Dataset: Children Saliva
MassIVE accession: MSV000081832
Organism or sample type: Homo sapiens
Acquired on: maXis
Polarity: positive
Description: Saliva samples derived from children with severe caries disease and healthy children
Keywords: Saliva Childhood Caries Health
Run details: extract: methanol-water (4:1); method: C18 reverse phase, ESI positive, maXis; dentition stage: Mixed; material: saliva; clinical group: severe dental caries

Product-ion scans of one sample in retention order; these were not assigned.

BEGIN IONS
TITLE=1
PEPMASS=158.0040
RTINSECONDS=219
106.990 100
116.975 45
134.985 22
141.852 6
158.002 55
END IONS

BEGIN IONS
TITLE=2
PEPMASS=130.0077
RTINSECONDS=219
87.005 37
90.008 16
113.055 14
130.007 100
END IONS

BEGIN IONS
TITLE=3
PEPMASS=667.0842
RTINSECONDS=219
178.087 9
247.936 13
271.934 8
286.147 10
288.928 10
289.938 13
373.954 15
416.007 8
416.947 9
430.878 9
475.981 8
622.028 100
623.029 11
623.080 8
END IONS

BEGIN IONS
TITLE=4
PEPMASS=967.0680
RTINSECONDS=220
129.047 2
299.927 2
321.928 2
363.919 2
545.959 3
565.975 4
739.628 2
789.993 11
790.981 3
807.956 2
922.010 100
923.014 21
924.018 4
END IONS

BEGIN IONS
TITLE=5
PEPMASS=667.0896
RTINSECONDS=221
186.965 12
241.949 15
248.985 14
254.922 10
274.937 14
393.964 17
414.975 9
450.889 12
476.005 11
540.012 11
573.066 11
622.029 100
623.059 12
631.038 9
END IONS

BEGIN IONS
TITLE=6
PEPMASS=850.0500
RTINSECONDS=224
175.991 13
228.128 11
329.247 15
523.965 19
543.930 14
553.773 13
656.009 11
662.981 13
724.860 14
807.995 100
808.060 18
809.011 19
832.345 12
850.037 22
END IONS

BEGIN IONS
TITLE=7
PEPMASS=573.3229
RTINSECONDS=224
177.088 100
195.107 12
207.099 96
261.943 19
283.150 87
284.152 23
315.175 65
316.174 12
317.204 12
347.038 16
489.791 15
523.673 13
541.294 12
542.296 14
END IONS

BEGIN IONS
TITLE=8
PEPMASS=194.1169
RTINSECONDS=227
169.949 21
174.997 22
194.115 100
END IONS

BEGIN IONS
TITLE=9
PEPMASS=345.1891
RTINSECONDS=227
87.032 16
95.015 14
106.039 16
163.087 28
177.089 40
194.090 25
207.100 100
217.080 21
220.816 16
239.124 26
269.136 29
272.934 16
283.162 22
321.910 14
END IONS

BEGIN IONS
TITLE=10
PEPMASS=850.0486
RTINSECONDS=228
226.100 24
337.959 23
522.150 23
530.839 26
557.003 19
563.970 54
584.826 21
624.854 19
675.981 59
746.860 23
808.018 100
808.994 33
842.920 21
850.052 93
END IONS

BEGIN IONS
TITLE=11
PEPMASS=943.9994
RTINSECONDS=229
298.147 9
299.065 12
375.231 15
547.205 11
557.039 8
565.760 10
649.179 9
658.824 11
677.660 9
677.972 10
796.054 9
838.953 10
897.844 14
943.988 100
END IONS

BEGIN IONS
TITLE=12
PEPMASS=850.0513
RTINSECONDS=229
320.910 13
330.957 18
431.970 15
465.781 13
531.241 23
575.808 14
642.949 15
644.847 14
656.992 18
695.982 16
755.312 18
807.992 100
809.008 15
850.057 31
END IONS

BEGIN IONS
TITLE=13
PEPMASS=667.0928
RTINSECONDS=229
99.008 12
238.900 14
289.938 18
342.189 16
343.133 15
379.914 18
383.231 12
414.965 16
437.918 12
460.179 14
502.186 16
622.037 100
623.042 31
652.278 17
END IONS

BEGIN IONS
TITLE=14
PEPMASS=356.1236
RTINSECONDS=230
106.066 12
114.035 11
155.041 8
160.043 100
161.042 17
162.047 14
174.060 8
191.082 10
244.091 13
259.073 7
305.075 7
324.140 9
333.092 31
334.098 8
END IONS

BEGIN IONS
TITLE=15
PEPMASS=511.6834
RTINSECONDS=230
106.067 65
157.091 21
160.044 100
174.056 47
208.104 28
217.062 25
239.004 21
259.077 29
309.131 28
333.085 25
335.085 27
445.010 21
470.931 26
511.676 51
END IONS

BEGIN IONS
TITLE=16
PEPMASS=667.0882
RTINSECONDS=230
212.103 11
268.964 12
269.937 21
290.927 12
291.941 11
311.956 11
320.992 13
333.963 13
373.964 12
393.973 40
394.035 13
570.921 11
622.029 100
623.033 28
END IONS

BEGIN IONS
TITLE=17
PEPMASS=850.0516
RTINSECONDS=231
199.103 18
211.090 13
226.914 14
344.799 12
386.183 12
392.028 12
411.936 12
451.952 24
675.980 21
689.363 18
757.982 15
808.004 100
808.115 16
809.004 17
END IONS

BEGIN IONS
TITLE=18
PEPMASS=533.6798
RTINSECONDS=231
157.047 11
160.042 100
161.040 13
168.030 12
201.034 12
263.089 13
289.096 17
324.139 34
333.094 16
381.161 13
387.012 11
432.661 16
433.166 14
512.185 36
END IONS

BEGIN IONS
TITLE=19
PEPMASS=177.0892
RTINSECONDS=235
95.082 10
123.063 12
131.967 13
134.930 8
158.103 6
177.090 100
END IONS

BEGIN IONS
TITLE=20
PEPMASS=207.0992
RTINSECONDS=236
123.960 7
147.008 13
177.089 100
178.093 9
188.127 7
END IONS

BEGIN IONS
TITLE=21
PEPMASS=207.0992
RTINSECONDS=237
102.055 100
160.986 18
166.957 62
179.029 44
184.968 72
188.124 45
END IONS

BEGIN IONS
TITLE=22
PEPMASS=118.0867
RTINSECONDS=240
117.051 7
118.087 100
118.124 11
118.523 8
END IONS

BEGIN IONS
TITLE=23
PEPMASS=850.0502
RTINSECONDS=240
300.109 16
319.928 14
359.940 27
379.888 20
459.118 16
537.243 18
568.874 14
651.750 16
675.977 25
807.997 99
808.992 21
809.041 15
838.138 17
850.057 100
END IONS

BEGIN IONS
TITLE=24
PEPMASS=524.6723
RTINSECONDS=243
106.096 11
114.037 14
160.043 100
200.039 11
201.060 16
203.078 9
259.072 11
333.093 22
334.122 12
350.111 16
366.131 9
411.182 11
477.328 10
524.673 11
END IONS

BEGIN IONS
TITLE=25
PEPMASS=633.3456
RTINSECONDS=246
163.071 21
177.088 45
178.103 19
207.103 100
225.109 48
239.125 84
253.146 23
269.133 28
283.155 69
301.159 21
315.179 71
509.251 28
546.009 22
615.333 32
END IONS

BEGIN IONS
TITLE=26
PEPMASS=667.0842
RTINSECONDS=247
201.121 22
285.163 18
289.189 20
289.948 30
355.953 21
413.990 21
455.946 19
477.001 18
538.240 21
539.125 17
567.234 17
587.878 18
622.036 100
623.035 44
END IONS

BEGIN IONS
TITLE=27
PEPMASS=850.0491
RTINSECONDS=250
222.095 24
299.936 23
320.924 37
349.975 25
436.029 29
441.004 41
544.957 26
563.970 26
675.980 25
695.965 27
808.020 100
808.988 49
832.085 22
850.049 50
END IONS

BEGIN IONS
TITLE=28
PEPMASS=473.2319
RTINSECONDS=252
101.060 12
106.062 24
177.088 13
235.006 12
259.126 14
269.126 11
321.266 15
339.143 16
357.184 13
370.130 16
398.117 13
398.164 15
433.294 12
473.238 100
END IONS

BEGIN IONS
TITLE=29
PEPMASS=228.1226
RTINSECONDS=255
85.105 76
149.158 14
164.899 53
164.975 100
181.119 79
181.160 81
182.962 74
186.958 43
212.176 48
END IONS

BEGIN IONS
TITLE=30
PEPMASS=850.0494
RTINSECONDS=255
228.122 9
247.938 9
292.929 10
300.929 7
370.108 7
371.255 7
380.740 7
387.135 7
483.286 11
536.802 8
645.347 7
675.981 12
745.029 7
808.003 100
END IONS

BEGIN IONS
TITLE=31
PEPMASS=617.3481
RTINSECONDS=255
165.087 18
177.086 24
195.097 36
196.098 14
207.098 59
271.147 30
272.154 10
283.151 54
359.211 39
377.211 9
378.220 9
553.293 10
585.326 100
586.324 35
END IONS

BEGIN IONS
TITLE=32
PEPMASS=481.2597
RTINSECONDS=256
177.091 100
193.124 12
207.096 62
253.140 25
254.142 17
269.139 15
283.148 100
293.106 15
296.798 21
330.197 16
343.170 61
359.207 53
378.936 21
456.327 12
END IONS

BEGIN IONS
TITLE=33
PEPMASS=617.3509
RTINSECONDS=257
160.044 25
177.084 25
178.087 27
206.990 27
223.139 32
271.147 83
283.145 72
315.182 100
316.173 26
359.211 31
537.826 25
585.329 74
586.320 32
610.823 27
END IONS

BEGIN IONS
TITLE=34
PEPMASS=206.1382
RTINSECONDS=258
154.992 14
164.995 15
196.968 18
206.140 100
END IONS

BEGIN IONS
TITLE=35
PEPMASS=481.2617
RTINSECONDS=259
160.042 18
177.088 100
178.089 18
195.026 21
207.098 37
208.098 32
283.145 16
301.163 17
311.142 21
314.160 17
329.200 35
359.206 82
393.890 20
446.819 19
END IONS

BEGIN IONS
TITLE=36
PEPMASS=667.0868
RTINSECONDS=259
190.951 13
245.932 13
247.995 14
274.920 13
331.173 12
331.957 12
360.797 11
454.044 11
540.012 19
622.025 100
623.033 24
623.257 15
628.893 13
635.144 17
END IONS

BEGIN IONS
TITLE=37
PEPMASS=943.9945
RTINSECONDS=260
319.067 18
443.038 16
451.060 15
564.678 13
649.166 13
661.955 21
677.934 15
757.159 17
781.992 15
789.206 13
861.152 12
878.433 25
921.990 15
943.982 100
END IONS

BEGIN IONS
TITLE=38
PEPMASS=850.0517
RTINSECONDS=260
227.925 8
228.124 12
256.960 12
281.769 9
501.602 10
561.969 10
563.967 9
583.973 14
592.022 8
672.875 8
707.641 10
807.998 100
808.978 17
850.053 31
END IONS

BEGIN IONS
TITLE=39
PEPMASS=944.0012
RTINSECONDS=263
260.995 65
284.115 70
319.876 62
398.965 92
423.095 63
423.220 83
486.967 87
489.249 66
695.818 60
708.844 71
825.953 74
827.956 61
834.936 63
858.037 100
END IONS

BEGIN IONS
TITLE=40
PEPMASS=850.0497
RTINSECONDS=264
227.902 17
248.988 25
279.014 18
293.126 21
375.015 27
420.239 19
543.971 20
563.974 38
734.408 17
736.376 18
741.712 20
752.801 24
808.017 100
809.009 18
END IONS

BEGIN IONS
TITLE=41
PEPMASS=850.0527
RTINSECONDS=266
228.125 19
374.006 18
441.101 28
461.094 16
472.975 17
675.981 56
731.063 26
740.043 18
752.880 20
807.999 94
808.077 18
808.990 18
827.945 17
850.047 100
END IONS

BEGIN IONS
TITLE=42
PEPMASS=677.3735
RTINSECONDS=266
177.084 49
207.098 60
269.133 100
270.137 39
283.166 44
302.045 39
475.222 61
544.457 42
598.421 40
603.861 41
615.344 43
616.157 38
645.344 85
646.391 65
END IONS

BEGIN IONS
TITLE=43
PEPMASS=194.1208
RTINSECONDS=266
135.042 13
136.048 17
154.964 5
173.211 3
194.118 100
END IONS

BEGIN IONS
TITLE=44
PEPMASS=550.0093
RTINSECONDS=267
89.057 20
151.087 25
195.121 18
203.057 21
212.041 25
230.060 17
296.814 18
370.219 20
381.114 17
489.045 17
526.991 100
527.478 24
547.272 21
550.002 24
END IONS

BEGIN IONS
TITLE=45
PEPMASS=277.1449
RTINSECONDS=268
114.959 50
168.988 54
212.987 69
223.038 59
231.016 100
248.902 43
249.007 64
258.929 78
259.968 48
END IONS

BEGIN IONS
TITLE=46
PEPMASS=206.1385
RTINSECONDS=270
106.991 11
108.951 5
129.978 13
149.130 7
165.113 7
180.967 11
184.974 11
188.131 20
206.141 100
END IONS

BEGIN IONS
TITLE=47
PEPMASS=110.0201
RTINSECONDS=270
89.508 38
89.598 5
92.245 14
96.008 18
96.994 5
98.513 100
99.682 7
END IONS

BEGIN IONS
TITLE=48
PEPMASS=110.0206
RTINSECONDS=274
90.007 100
99.004 78
110.019 90
END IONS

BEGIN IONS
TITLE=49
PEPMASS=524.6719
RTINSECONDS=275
106.063 5
107.068 6
114.038 12
160.042 100
161.045 7
208.107 6
213.062 7
218.028 5
259.074 7
287.083 4
333.089 30
335.082 4
381.147 4
524.672 19
END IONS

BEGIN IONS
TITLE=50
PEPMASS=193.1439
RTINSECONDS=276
82.056 5
83.070 100
84.082 47
135.047 40
138.139 32
151.976 49
170.969 33
193.144 36
END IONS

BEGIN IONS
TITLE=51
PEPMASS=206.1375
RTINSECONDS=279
170.110 100
184.967 28
188.125 56
END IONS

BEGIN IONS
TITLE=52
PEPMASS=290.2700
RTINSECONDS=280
98.973 14
137.061 74
163.108 45
169.016 60
213.884 38
223.117 37
223.141 48
229.233 48
234.016 83
241.012 75
242.245 100
243.249 40
257.062 66
273.169 45
END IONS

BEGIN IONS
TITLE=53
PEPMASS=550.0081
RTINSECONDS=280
115.955 36
154.096 48
173.074 34
217.058 33
305.814 35
364.964 41
382.307 38
387.467 37
398.989 35
465.808 38
473.221 34
503.715 45
526.997 100
550.000 31
END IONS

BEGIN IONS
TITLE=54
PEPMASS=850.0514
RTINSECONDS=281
104.137 18
190.039 15
227.121 19
228.118 18
286.008 17
299.136 23
299.921 17
547.758 23
676.000 21
807.998 100
808.139 15
813.425 19
816.456 15
850.052 43
END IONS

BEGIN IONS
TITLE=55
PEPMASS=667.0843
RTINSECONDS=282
244.916 11
250.981 10
331.953 11
338.885 11
372.262 11
539.999 21
560.024 10
573.213 11
585.334 11
613.155 12
622.033 100
623.043 26
624.039 15
631.211 12
END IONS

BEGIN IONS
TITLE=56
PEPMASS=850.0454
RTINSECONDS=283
254.976 37
264.887 32
337.229 31
359.951 24
411.940 23
451.938 28
477.146 25
481.128 24
531.369 38
604.909 27
675.704 33
676.033 27
808.005 100
809.021 33
END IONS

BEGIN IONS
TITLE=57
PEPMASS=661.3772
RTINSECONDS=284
163.072 58
177.088 83
178.089 23
207.097 100
239.122 50
240.132 28
254.148 23
283.152 63
301.183 22
315.166 30
597.324 55
598.317 30
629.361 56
630.356 22
END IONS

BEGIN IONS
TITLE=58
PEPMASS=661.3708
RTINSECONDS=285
177.089 50
207.098 100
208.097 21
230.078 19
239.121 24
313.165 18
315.174 49
333.179 19
338.109 18
359.204 20
397.237 18
483.520 17
629.350 40
630.364 27
END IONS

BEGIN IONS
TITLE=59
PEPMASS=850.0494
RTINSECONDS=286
175.989 17
226.102 17
333.109 20
466.038 12
543.962 14
591.588 15
646.687 16
749.045 13
791.481 15
808.001 100
809.006 21
810.993 16
848.479 15
850.055 46
END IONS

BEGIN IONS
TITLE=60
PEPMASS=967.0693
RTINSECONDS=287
228.123 5
238.958 7
247.949 5
249.931 5
335.227 5
453.928 5
573.263 6
576.908 4
677.972 13
789.992 11
853.227 5
864.294 6
922.010 100
923.009 36
END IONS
